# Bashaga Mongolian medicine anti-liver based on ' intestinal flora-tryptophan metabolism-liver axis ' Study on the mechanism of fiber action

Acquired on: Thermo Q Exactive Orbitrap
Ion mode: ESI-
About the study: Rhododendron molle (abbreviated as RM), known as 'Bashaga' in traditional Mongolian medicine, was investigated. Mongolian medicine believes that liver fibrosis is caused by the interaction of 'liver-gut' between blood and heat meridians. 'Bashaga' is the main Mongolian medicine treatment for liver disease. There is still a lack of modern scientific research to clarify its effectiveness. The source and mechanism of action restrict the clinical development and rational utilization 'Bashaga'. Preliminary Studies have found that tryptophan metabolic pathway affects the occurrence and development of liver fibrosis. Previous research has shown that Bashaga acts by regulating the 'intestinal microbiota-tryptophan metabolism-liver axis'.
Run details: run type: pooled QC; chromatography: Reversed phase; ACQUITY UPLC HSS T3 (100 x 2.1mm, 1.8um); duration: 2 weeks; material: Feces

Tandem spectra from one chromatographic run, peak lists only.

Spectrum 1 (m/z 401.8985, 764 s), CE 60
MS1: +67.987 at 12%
[272.9138,2.0];[137.4762,2.5];[129.4864,2.3];[93.7361,2.3];[92.3448,7.7];
[92.3394,4.6];[74.1637,1.8];[61.9869,100.0];[57.6207,2.0]

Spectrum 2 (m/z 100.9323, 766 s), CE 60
[100.9595,13.1];[100.9322,9.1];[100.9246,8.1];[99.9244,100.0]

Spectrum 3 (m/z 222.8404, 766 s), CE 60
[219.0547,4.0];[100.9251,4.1];[99.9246,100.0];[98.0892,4.0];[61.9867,4.2]

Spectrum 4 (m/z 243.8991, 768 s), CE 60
[99.9245,5.2];[89.9241,1.2];[61.9870,100.0]

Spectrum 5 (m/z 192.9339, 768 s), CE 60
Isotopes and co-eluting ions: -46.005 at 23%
[109.9323,18.5];[99.9242,72.8];[65.9972,100.0];[58.9332,10.4]

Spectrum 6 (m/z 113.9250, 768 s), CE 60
[113.9249,20.0];[97.9299,100.0];[92.3444,2.4]

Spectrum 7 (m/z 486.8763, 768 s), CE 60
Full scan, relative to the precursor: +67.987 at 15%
[365.4553,22.6];[154.0720,22.3];[136.6266,20.0];[92.3438,100.0];[91.0889,19.7];
[76.0491,18.2];[72.2331,22.3];[70.2839,16.1]

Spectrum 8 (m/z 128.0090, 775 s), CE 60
[118.9511,13.6];[100.9244,17.9];[99.9245,100.0];[92.3447,11.5];[78.2644,12.9];
[75.1366,11.8];[69.2811,9.9];[57.8770,10.9];[53.8326,9.8];[50.7266,9.0]

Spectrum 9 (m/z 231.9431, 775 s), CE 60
[135.9085,2.2];[134.8932,2.3];[116.9195,4.7];[101.9325,2.3];[99.9243,3.5];
[61.9869,100.0]

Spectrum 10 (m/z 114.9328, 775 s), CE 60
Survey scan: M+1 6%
[99.9244,100.0];[97.9299,3.3]

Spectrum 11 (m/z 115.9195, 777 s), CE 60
[115.9193,13.4];[100.9247,7.7];[99.9244,100.0]

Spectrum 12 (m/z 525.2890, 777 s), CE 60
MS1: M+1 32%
[507.0274,4.0];[384.1168,4.4];[210.8934,4.1];[149.0598,36.0];[147.0585,3.4];
[141.0816,3.9];[132.8645,4.1];[121.0647,7.5];[96.9587,6.3];[79.9559,100.0]
